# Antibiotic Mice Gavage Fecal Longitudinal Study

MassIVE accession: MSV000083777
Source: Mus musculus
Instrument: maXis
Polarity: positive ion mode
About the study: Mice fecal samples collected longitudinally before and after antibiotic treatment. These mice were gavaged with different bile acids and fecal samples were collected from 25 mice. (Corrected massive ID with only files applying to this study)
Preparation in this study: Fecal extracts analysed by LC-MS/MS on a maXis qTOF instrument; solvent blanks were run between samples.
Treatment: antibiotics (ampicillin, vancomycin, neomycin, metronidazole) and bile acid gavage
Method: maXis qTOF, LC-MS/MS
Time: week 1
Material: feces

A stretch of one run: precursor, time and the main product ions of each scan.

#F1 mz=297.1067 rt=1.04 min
30-100%: m/z 136.0758 / 149.0469 / 166.0732
5-30%: m/z 95.0514 / 103.0594 / 119.0506 / 135.0278 / 136.0547 / 146.0533 / 148.0750 / 149.0244 / 150.0541 / 164.0695 / 167.0562 / 167.0710 / 189.1100 / 212.9791 / 262.1237
0-5%: m/z 101.9524 / 154.0667 / 160.0759 / 207.1160

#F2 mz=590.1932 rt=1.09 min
30-100%: m/z 172.0715 / 348.1016
5-30%: m/z 113.0266 / 127.0394 / 128.0431 / 154.0610 / 159.0339 / 173.0727 / 314.1114 / 349.1030 / 350.1052 / 352.0999 / 374.0963 / 386.2023 / 474.0837 / 479.1496
0-5%: m/z 104.0112 / 160.9737 / 427.9803

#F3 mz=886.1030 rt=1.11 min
30-100%: m/z 265.0815
5-30%: m/z 127.0473 / 229.0678 / 266.0834 / 321.0411 / 321.9932 / 348.1042 / 380.1919 / 423.9407 / 529.1990 / 569.0532 / 644.0100 / 645.0186 / 713.1321

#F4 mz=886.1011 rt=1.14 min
30-100%: m/z 265.0786 / 644.0153
5-30%: m/z 98.0581 / 149.0302 / 163.0598 / 204.0906 / 230.0719 / 266.0803 / 267.0715 / 348.0967 / 366.1089 / 422.1006 / 567.7455 / 645.0219 / 819.0837

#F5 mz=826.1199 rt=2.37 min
30-100%: m/z 188.0692 / 622.0273
5-30%: m/z 189.0735 / 204.0855 / 205.0958 / 366.1356 / 621.9544 / 623.0231
0-5%: m/z 103.0391 / 169.0634 / 186.0740 / 206.1042 / 208.0604 / 224.0999 / 235.1083 / 274.0919 / 283.1209 / 292.0990 / 299.0971 / 373.1607 / 579.1933

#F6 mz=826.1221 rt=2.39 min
30-100%: m/z 188.0696 / 205.0959 / 622.0287
5-30%: m/z 189.0777 / 204.0843 / 366.1378 / 623.0325
0-5%: m/z 127.0406 / 144.0837 / 168.0382 / 168.0680 / 170.0585 / 206.1024 / 274.0941 / 320.1376 / 367.1435 / 384.0119 / 622.9394 / 624.0609 / 624.9719 / 689.6429

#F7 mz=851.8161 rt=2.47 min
30-100%: m/z 204.0866 / 274.0924 / 292.0984 / 366.1359
5-30%: m/z 138.0536 / 139.0576 / 163.0562 / 167.0334 / 168.0670 / 179.0335 / 186.0753 / 197.0432 / 205.0886 / 229.1526 / 275.0954 / 276.0914 / 293.1060 / 367.1490 / 657.2416 / 659.2253 / 690.2549 / 721.7715

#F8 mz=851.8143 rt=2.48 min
30-100%: m/z 204.0873 / 274.0908 / 292.1018 / 366.1404
5-30%: m/z 138.0548 / 167.0337 / 168.0639 / 186.0714 / 197.0467 / 205.0889 / 229.1552 / 275.0917 / 276.0988 / 293.1056 / 367.1461 / 528.1942 / 657.2284
0-5%: m/z 215.0555 / 231.1718 / 294.1068 / 658.2138 / 691.2657

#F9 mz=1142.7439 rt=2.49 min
30-100%: m/z 204.0843 / 274.0904 / 292.1021 / 366.1372 / 657.2388
5-30%: m/z 78.9681 / 120.0730 / 256.0707 / 293.1083 / 367.1440 / 426.0372 / 528.1814 / 657.2886 / 658.2319 / 674.1910 / 679.2195 / 1100.4121

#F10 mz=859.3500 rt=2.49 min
30-100%: m/z 163.0604 / 204.0867 / 274.0908 / 366.1388 / 704.3445
5-30%: m/z 138.0563 / 164.0623 / 168.0577 / 173.0920 / 186.0782 / 205.0874 / 274.1400 / 292.0966 / 325.1157 / 367.1364 / 368.1467 / 501.2594 / 528.1921 / 529.1785 / 616.2714 / 690.2416 / 705.3493

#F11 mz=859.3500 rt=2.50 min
30-100%: m/z 163.0605 / 204.0859 / 366.1393 / 704.3448
5-30%: m/z 138.0535 / 145.0502 / 164.0629 / 168.0644 / 173.0908 / 205.0897 / 274.0929 / 292.1035 / 325.1130 / 367.1432 / 431.2146 / 454.2123 / 501.2639 / 528.1882 / 532.2620 / 690.2449 / 705.3508 / 706.3466

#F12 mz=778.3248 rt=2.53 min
30-100%: m/z 163.0615 / 173.0920 / 204.0867
5-30%: m/z 126.0534 / 138.0573 / 145.0484 / 168.0641 / 186.0759 / 205.0856 / 329.1828 / 366.1398 / 367.1422 / 431.2096 / 501.2666 / 532.2540 / 704.3495 / 705.3441
0-5%: m/z 127.0406 / 127.0590 / 528.1911 / 706.3594 / 735.3474

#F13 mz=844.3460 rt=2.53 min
30-100%: m/z 163.0600 / 204.0877 / 366.1371 / 704.3472
5-30%: m/z 138.0576 / 145.0498 / 168.0639 / 173.0929 / 186.0781 / 205.0913 / 274.1399 / 325.1126 / 454.2187 / 501.2689 / 528.1917 / 532.2645 / 705.3528
0-5%: m/z 127.0377 / 174.0936 / 367.1335 / 668.3286 / 690.2384

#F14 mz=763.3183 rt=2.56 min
30-100%: m/z 163.0602 / 204.0861 / 704.3432
5-30%: m/z 138.0560 / 145.0519 / 168.0639 / 173.0916 / 186.0773 / 205.0890 / 274.1406 / 324.1356 / 325.1375 / 329.1810 / 366.1394 / 368.1313 / 431.2170 / 432.2195 / 454.2132 / 501.2654 / 532.2615 / 533.2654 / 705.3556

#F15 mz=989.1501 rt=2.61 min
30-100%: m/z 324.1365 / 368.1258
5-30%: m/z 106.0628 / 175.0861 / 204.0876 / 209.0890 / 306.1257 / 307.1099 / 325.1387 / 326.1340
0-5%: m/z 160.0414 / 168.0664 / 174.0588 / 191.0894 / 192.0651 / 278.1323 / 308.1094 / 309.1048 / 351.1067 / 366.1447 / 368.0582 / 369.1389

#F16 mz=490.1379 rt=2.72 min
30-100%: m/z 161.0592 / 193.0852
5-30%: m/z 105.0647 / 129.0606 / 131.0488 / 133.0663 / 134.0670 / 145.0207 / 147.1084 / 151.0813 / 162.0638 / 178.0534 / 181.0900 / 182.0661 / 184.0609 / 199.0549 / 213.1226 / 216.1187 / 259.0687 / 263.1465 / 269.0609 / 397.1737

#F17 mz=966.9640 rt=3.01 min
30-100%: m/z 144.1029
5-30%: m/z 83.0492 / 100.0779 / 118.0880 / 145.1036 / 162.1133
0-5%: m/z 82.0635 / 99.0429 / 126.0932 / 355.1501 / 366.1355 / 421.1850 / 432.2111 / 449.1322 / 450.2320 / 475.1466 / 482.2366 / 483.2349 / 683.3707 / 724.7187 / 726.7352 / 966.9571

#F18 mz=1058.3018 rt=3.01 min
30-100%: m/z 144.1023
5-30%: m/z 100.0757 / 118.0880 / 145.1089 / 306.1541 / 366.1304 / 724.7180 / 725.2065 / 725.7338
0-5%: m/z 127.0685 / 151.0349 / 191.0381 / 245.0928 / 245.1497 / 301.0883 / 346.2135 / 539.1867 / 701.2888 / 733.2295 / 899.2284 / 966.9537 / 1055.0660

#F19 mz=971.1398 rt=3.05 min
30-100%: m/z 106.0662 / 350.1159 / 622.0300
5-30%: m/z 160.0415 / 174.0546 / 191.0800 / 192.0480 / 333.0918 / 351.1196 / 623.0333
0-5%: m/z 193.0505 / 211.0698 / 352.1178 / 624.0366

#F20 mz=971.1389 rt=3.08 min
30-100%: m/z 350.1163 / 622.0293
5-30%: m/z 106.0662 / 160.0420 / 174.0542 / 192.0474 / 351.1201 / 352.1175 / 623.0332
0-5%: m/z 191.0800 / 211.0708 / 333.0890 / 621.9421 / 624.0439

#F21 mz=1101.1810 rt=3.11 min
30-100%: m/z 312.1015 / 471.1358 / 472.1405
5-30%: m/z 204.0878 / 313.1034 / 333.0980 / 350.1098 / 473.1353 / 1021.2216
0-5%: m/z 167.0326 / 168.0636 / 191.0798 / 294.1045 / 314.0991 / 351.1223 / 366.1404 / 399.1284 / 416.1290 / 569.2359 / 713.3455 / 941.2734 / 1024.2217

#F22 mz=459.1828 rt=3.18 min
30-100%: m/z 182.0483 / 208.0272
5-30%: m/z 86.0945 / 136.0706 / 148.1165 / 163.0965 / 196.0606 / 196.1146 / 201.0517 / 202.0539 / 209.0341 / 213.1054 / 213.1234 / 215.1452 / 244.0551 / 256.0588 / 257.1604 / 265.0837 / 323.0876 / 327.0788 / 422.1695 / 423.1472

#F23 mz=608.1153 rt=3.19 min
30-100%: m/z 106.0650 / 179.0479 / 191.0797 / 294.0903 / 333.0896 / 334.0896 / 369.1208
5-30%: m/z 146.0597 / 160.0409 / 161.0369 / 162.0287 / 174.0563 / 177.0526 / 192.0957 / 201.0654 / 218.0528 / 235.1094 / 236.0681 / 259.0647 / 295.0832 / 351.1084 / 352.0958

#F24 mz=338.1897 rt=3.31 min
30-100%: m/z 119.0491 / 147.0440 / 175.0386 / 207.0649
5-30%: m/z 91.0553 / 114.1011 / 117.0338 / 120.0533 / 145.0277 / 149.0596 / 176.0422 / 177.0556 / 179.0688 / 208.0698
0-5%: m/z 103.0584 / 110.0740 / 146.0319 / 149.0231 / 157.0420 / 175.1258 / 178.0610 / 180.0704

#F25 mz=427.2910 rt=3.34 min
30-100%: m/z 184.0729
5-30%: m/z 104.1075 / 125.0011 / 215.1398
0-5%: m/z 84.0806 / 98.0954 / 105.1126 / 116.0732 / 131.0628 / 177.0523 / 185.0732 / 185.1680 / 192.0964 / 196.0949 / 198.0878 / 216.1468 / 245.1399 / 255.0934 / 283.1464 / 291.1238 / 309.0712 / 410.1909

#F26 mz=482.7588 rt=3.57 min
30-100%: m/z 187.1433 / 215.1389
5-30%: m/z 86.0984 / 153.0903 / 175.1163 / 177.0559 / 184.0719 / 188.1519 / 213.0867 / 213.1240 / 215.1128 / 226.1200 / 230.1538 / 239.1412 / 251.1008 / 292.2031 / 300.1226 / 308.1930 / 322.2117 / 397.1931 / 425.2113 / 426.2143

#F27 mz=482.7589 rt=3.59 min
30-100%: m/z 177.0544 / 187.1434 / 215.1379 / 220.0936 / 308.1944 / 322.2083
5-30%: m/z 175.1201 / 211.1389 / 213.1263 / 226.1178 / 234.1116 / 237.1209 / 290.1865 / 291.1689 / 292.2021 / 300.1202 / 305.1866 / 309.1958 / 323.2131 / 338.1750 / 467.2170 / 481.2067

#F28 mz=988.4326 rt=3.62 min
30-100%: m/z 263.1383 / 585.2936 / 621.3115 / 639.3218 / 640.3255
5-30%: m/z 160.0428 / 323.1578 / 350.1163 / 359.1797 / 377.1900 / 440.2134 / 470.2273 / 471.2311 / 477.2699 / 488.2389 / 506.2485 / 524.2599 / 555.2781 / 556.2861 / 586.2982 / 622.3162 / 641.3229

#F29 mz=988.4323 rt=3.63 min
30-100%: m/z 263.1372 / 585.2938 / 621.3164 / 622.3206 / 639.3244
5-30%: m/z 160.0427 / 264.1393 / 323.1617 / 341.1738 / 350.1195 / 359.1801 / 377.1911 / 440.2180 / 470.2278 / 477.2715 / 488.2411 / 506.2460 / 524.2546 / 541.2629 / 555.2832 / 586.2925 / 640.3243

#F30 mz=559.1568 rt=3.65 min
30-100%: m/z 162.0547
5-30%: m/z 163.0577 / 190.0515 / 191.0578 / 208.0614 / 269.1489
0-5%: m/z 116.0696 / 130.0601 / 146.0600 / 177.0565 / 213.1192 / 214.0472 / 221.1360 / 249.1184 / 251.1345 / 279.1322 / 297.1492 / 305.1638

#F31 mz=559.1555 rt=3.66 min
30-100%: m/z 162.0553 / 190.0506
5-30%: m/z 86.0994 / 163.0584 / 177.0528 / 191.0513 / 192.0670 / 208.0631 / 221.1268 / 287.1546
0-5%: m/z 109.0287 / 120.0833 / 144.0459 / 146.0656 / 227.1763 / 229.1520 / 251.1424 / 262.0691 / 265.1518 / 269.1480 / 279.1358 / 362.2055

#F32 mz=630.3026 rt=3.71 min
30-100%: m/z 177.0540
5-30%: m/z 107.0530 / 145.0340 / 147.0441 / 175.0961 / 178.0569 / 180.1070 / 184.0741 / 190.0485 / 191.0794 / 198.1094 / 201.0939 / 207.0599 / 209.0932 / 213.1196 / 216.1052 / 275.1695 / 303.1682 / 365.1814 / 546.2538 / 576.2682 / 577.2766

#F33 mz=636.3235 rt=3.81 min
30-100%: m/z 236.1122 / 263.1373 / 265.1526 / 295.1633 / 313.1761 / 323.1575 / 331.1848
5-30%: m/z 116.0721 / 120.0809 / 187.1423 / 200.0917 / 218.1010 / 221.1275 / 249.1234 / 251.1395 / 279.1330 / 293.1503 / 341.1693 / 349.1965 / 359.1800 / 440.2175 / 470.2264

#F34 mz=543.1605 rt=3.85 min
30-100%: m/z 146.0595 / 174.0553
5-30%: m/z 147.0461 / 147.0654 / 162.0566 / 172.0338 / 173.0624 / 190.0508 / 192.0675 / 204.0998 / 206.0447
0-5%: m/z 149.9971 / 158.0662 / 163.0612 / 175.1194 / 177.0730 / 211.1467 / 246.1188 / 269.1236 / 294.1894 / 358.1609 / 539.3265

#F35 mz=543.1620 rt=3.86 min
30-100%: m/z 146.0606
5-30%: m/z 147.0460 / 147.0621 / 162.0539 / 174.0540 / 177.0560 / 191.0685 / 192.0656 / 208.0589 / 213.1234 / 540.3377
0-5%: m/z 116.0688 / 119.0520 / 120.0798 / 148.0489 / 149.0567 / 151.0739 / 171.1129 / 178.0589 / 267.1648 / 276.1709 / 297.2194

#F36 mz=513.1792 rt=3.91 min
30-100%: m/z 106.0648 / 136.0749
5-30%: m/z 107.0682 / 116.0717 / 119.0469 / 137.0781 / 146.0646 / 147.0407 / 147.0653 / 157.1056 / 160.0406 / 163.0376 / 174.0546 / 175.1100 / 177.0534 / 192.0469 / 193.0597 / 213.1212 / 214.1265 / 269.1287 / 327.1671 / 350.1138

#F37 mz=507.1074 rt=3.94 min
30-100%: m/z 228.0470
5-30%: m/z 110.0678 / 177.0574 / 183.1468 / 187.1089 / 209.1271 / 215.1336 / 217.1156 / 229.0494 / 256.0473 / 274.0493 / 331.0766
0-5%: m/z 117.0336 / 120.0832 / 145.0358 / 202.0673 / 206.0782 / 263.1407 / 290.1517 / 291.1328 / 333.1283 / 416.2704

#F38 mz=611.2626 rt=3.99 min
30-100%: m/z 177.0537 / 301.1044
5-30%: m/z 145.0473 / 147.0415 / 178.0591 / 181.0454 / 197.1262 / 207.0647 / 227.1367 / 255.0849 / 265.1532 / 267.1405 / 268.0867 / 291.1245 / 302.1063 / 303.1223 / 303.1467 / 329.0988 / 330.1041 / 332.1328 / 348.1505 / 367.1792

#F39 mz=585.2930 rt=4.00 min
30-100%: m/z 166.0498
5-30%: m/z 116.0719 / 120.0797 / 122.0610 / 126.0578 / 138.0549 / 167.0527 / 170.1188 / 181.0957 / 251.1384 / 295.1635 / 297.1587 / 585.2971
0-5%: m/z 108.0457 / 177.0580 / 184.0738 / 263.1444 / 276.1714 / 279.1367 / 296.1684 / 323.1625 / 541.2680

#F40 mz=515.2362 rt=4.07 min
30-100%: m/z 177.0545
5-30%: m/z 126.0207 / 145.0286 / 162.0575 / 171.1172 / 177.0255 / 178.0573 / 204.1025 / 205.0901 / 214.1302 / 261.1025 / 265.1931 / 271.0621 / 304.1463 / 321.1761
0-5%: m/z 95.0143 / 146.0294 / 147.0489 / 167.0699 / 174.0571 / 182.1154 / 339.1847

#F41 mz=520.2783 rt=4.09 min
30-100%: m/z 271.0599
5-30%: m/z 120.0826 / 130.0626 / 162.0538 / 177.0576 / 187.1415 / 271.0222 / 272.0638
0-5%: m/z 86.0996 / 116.0700 / 127.0529 / 133.0976 / 144.0776 / 146.0545 / 151.0405 / 163.0876 / 171.1147 / 179.0655 / 217.1313 / 240.1441 / 241.1530 / 273.0443

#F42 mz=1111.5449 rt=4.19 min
30-100%: m/z 462.2657 / 480.2804 / 498.2836 / 499.2895
5-30%: m/z 131.0481 / 145.0313 / 145.0487 / 190.0475 / 207.0611 / 208.0671 / 264.0509 / 352.0943 / 463.2570 / 481.2782 / 496.2621 / 500.2892 / 516.2956 / 517.3079 / 518.3126 / 562.2170 / 598.2542 / 1031.5740

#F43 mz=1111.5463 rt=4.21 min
30-100%: m/z 462.2630 / 480.2781 / 498.2868
5-30%: m/z 207.0666 / 316.0786 / 352.1100 / 374.2380 / 460.2597 / 463.2730 / 464.2630 / 481.2838 / 482.2772 / 498.2087 / 499.2215 / 499.2950 / 500.2976 / 516.2935 / 517.2988 / 596.2618 / 1031.5853 / 1032.5859 / 1033.5991

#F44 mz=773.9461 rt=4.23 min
30-100%: m/z 480.2766 / 481.2808
5-30%: m/z 126.0227 / 355.2615 / 462.2666 / 463.2658 / 482.2744 / 498.2880 / 499.2891 / 516.3013
0-5%: m/z 337.2560 / 464.2694 / 500.2925

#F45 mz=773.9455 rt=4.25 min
30-100%: m/z 480.2787
5-30%: m/z 462.2675 / 481.2788 / 498.2894 / 499.2913 / 516.2972
0-5%: m/z 126.0232 / 208.0560 / 337.2491 / 355.2705 / 433.2205 / 450.2406 / 463.2683 / 464.2726 / 481.2301 / 482.2852

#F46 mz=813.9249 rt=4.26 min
30-100%: m/z 462.2682 / 480.2798 / 481.2781
5-30%: m/z 190.0519 / 207.0642 / 337.1270 / 425.2333 / 463.2693 / 498.2299 / 498.2852 / 499.2923 / 500.2922 / 516.3054 / 596.2608
0-5%: m/z 125.0952 / 208.0536 / 227.1004 / 285.1559 / 318.0937 / 336.1085 / 356.2562 / 479.2169

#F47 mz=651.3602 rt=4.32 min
30-100%: m/z 167.0712 / 177.0580 / 265.1557 / 280.1189 / 311.1737 / 393.2002
5-30%: m/z 181.0455 / 229.1545 / 231.0603 / 248.1285 / 261.1597 / 264.1261 / 265.1213 / 266.1551 / 281.1211 / 282.1326 / 341.1799 / 359.1946 / 377.2073 / 387.1910 / 421.2007 / 452.2637

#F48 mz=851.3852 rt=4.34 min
30-100%: m/z 177.0543 / 235.1428 / 265.1535 / 411.1882 / 441.1999
5-30%: m/z 147.0436 / 178.0573 / 266.1543 / 291.1313 / 412.1943 / 442.2008
0-5%: m/z 145.0268 / 190.0488 / 247.1425 / 248.1264 / 261.1199 / 262.1240 / 292.1357 / 443.2072

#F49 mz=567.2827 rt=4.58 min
30-100%: m/z 197.1063 / 261.1214
5-30%: m/z 122.0257 / 130.0816 / 135.1190 / 149.1341 / 164.0712 / 184.0703 / 192.0654 / 198.1043 / 200.1130 / 259.1073 / 260.1006 / 262.1234 / 305.1427 / 310.1950 / 361.1870 / 451.2671 / 516.1938 / 565.3671
0-5%: m/z 151.1093 / 343.1649

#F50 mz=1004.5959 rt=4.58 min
30-100%: m/z 374.2416 / 462.2719 / 489.3073 / 490.3101
5-30%: m/z 207.0648 / 208.0617 / 229.1549 / 233.1654 / 261.1591 / 297.1846 / 337.2565 / 375.2447 / 480.2729 / 481.2787 / 482.2776 / 490.2171 / 498.2867 / 499.2966 / 516.2947
0-5%: m/z 230.1547 / 376.2474 / 491.2675

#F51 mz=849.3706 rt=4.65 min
30-100%: m/z 147.0431 / 177.0541 / 323.0891 / 413.2781 / 439.1864 / 440.1921
5-30%: m/z 177.0247 / 178.0590 / 207.0640 / 245.1839 / 282.1793 / 326.2331 / 411.1950 / 412.2057 / 414.2773 / 437.1785 / 480.2573 / 585.2238 / 586.2294 / 607.2872 / 615.2297 / 616.2328

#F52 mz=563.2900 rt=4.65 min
30-100%: m/z 116.0716 / 177.0537 / 181.1320 / 225.1593 / 253.1543 / 263.1374 / 273.1595
5-30%: m/z 86.0949 / 112.0712 / 120.0803 / 145.0317 / 169.1350 / 178.0551 / 209.1290 / 226.1631 / 229.1407 / 254.1566 / 264.1431 / 311.1732 / 400.2227 / 420.1886 / 466.1861

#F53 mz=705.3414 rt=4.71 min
30-100%: m/z 162.0546 / 208.0607
5-30%: m/z 126.0233 / 159.1180 / 163.0573 / 177.0587 / 185.1283 / 187.1449 / 190.0509 / 197.0788 / 207.0648 / 209.0630 / 215.1429 / 225.0906 / 229.0892 / 355.2607 / 373.0914 / 462.2663 / 480.2874
0-5%: m/z 201.1631 / 239.0507 / 261.1922

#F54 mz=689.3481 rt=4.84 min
30-100%: m/z 126.0233 / 146.0610 / 174.0550 / 192.0648
5-30%: m/z 177.0547 / 184.0710 / 193.0707 / 199.1410 / 207.0659 / 209.1344 / 231.1222 / 263.1364 / 302.1416 / 337.2513 / 355.2608 / 400.2409 / 462.2267 / 462.2663 / 480.2806 / 481.2794 / 513.3137 / 687.3435

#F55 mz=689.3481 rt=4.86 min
30-100%: m/z 146.0597 / 174.0540 / 192.0657
5-30%: m/z 116.0657 / 120.0833 / 126.0210 / 131.0811 / 147.1195 / 184.0758 / 227.1777 / 263.1330 / 277.1978 / 286.0897 / 287.1654 / 337.2396 / 355.2615 / 450.2607 / 462.2698 / 463.2797 / 481.2800 / 575.3080 / 687.3716

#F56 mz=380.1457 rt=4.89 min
30-100%: m/z 160.0438
5-30%: m/z 104.9958 / 105.0325 / 106.0646 / 114.0398 / 115.0435 / 161.0446 / 174.0625 / 175.0836 / 184.0801 / 189.0692 / 192.0635 / 197.0827 / 201.0686 / 206.0249 / 213.0677 / 220.1001 / 234.0411 / 263.0819 / 281.0891 / 303.0771 / 333.0941

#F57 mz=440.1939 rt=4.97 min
30-100%: m/z 177.0536
5-30%: m/z 145.0287 / 178.0579 / 265.1525 / 325.1059 / 326.1101 / 351.0879
0-5%: m/z 117.0342 / 149.0649 / 248.1277 / 293.0822 / 307.1023

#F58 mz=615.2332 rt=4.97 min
30-100%: m/z 177.0565
5-30%: m/z 81.0731 / 108.0544 / 116.0730 / 131.0848 / 146.0307 / 147.0437 / 156.0847 / 165.0888 / 175.1451 / 178.0569 / 179.0747 / 191.0806 / 198.0673 / 201.0551 / 205.1238 / 227.1137 / 250.1635 / 251.1478 / 359.1964 / 439.1879 / 440.1873

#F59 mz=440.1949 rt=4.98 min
30-100%: m/z 145.0287 / 177.0536
5-30%: m/z 178.0579 / 325.1051
0-5%: m/z 117.0340 / 146.0326 / 147.0432 / 149.0581 / 265.1505 / 291.1289 / 308.0669 / 351.0865 / 352.0909 / 422.1616 / 440.1983

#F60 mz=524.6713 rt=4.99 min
30-100%: m/z 160.0405 / 331.0807
5-30%: m/z 84.0808 / 116.0721 / 120.0823 / 148.0058 / 161.0467 / 165.0923 / 213.1651 / 235.1472 / 237.1586 / 259.0731 / 263.1383 / 264.1484 / 324.1144 / 332.0830 / 333.0863 / 486.2608 / 504.2694 / 504.3159 / 505.2961 / 522.3209

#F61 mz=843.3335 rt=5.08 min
30-100%: m/z 177.0547 / 353.1003
5-30%: m/z 178.0603 / 181.0509 / 191.0726 / 197.1317 / 213.0526 / 230.1550 / 244.1289 / 263.1358 / 291.1340 / 320.0789 / 335.0924 / 367.1176 / 368.1313 / 759.2953
0-5%: m/z 84.0520 / 207.0744 / 209.0732 / 354.1005 / 456.1991 / 473.2299

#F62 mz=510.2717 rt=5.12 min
30-100%: m/z 151.0764 / 152.0820 / 191.1061 / 220.1415
5-30%: m/z 85.0334 / 116.0714 / 136.0740 / 147.0493 / 153.0616 / 175.0727 / 177.0604 / 177.0940 / 202.1357 / 205.1190 / 209.1306 / 217.0836 / 221.1314 / 248.1284 / 256.1401 / 263.1345 / 315.1959 / 472.3138

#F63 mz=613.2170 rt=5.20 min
30-100%: m/z 177.0555
5-30%: m/z 98.0622 / 117.0351 / 139.1161 / 145.0291 / 151.0813 / 162.0536 / 171.1202 / 178.0600 / 212.1127 / 239.0975 / 246.1065 / 345.2402 / 354.2561 / 378.1001 / 415.3273 / 416.3235 / 420.1472 / 437.1736 / 452.2213 / 610.3979 / 611.2990
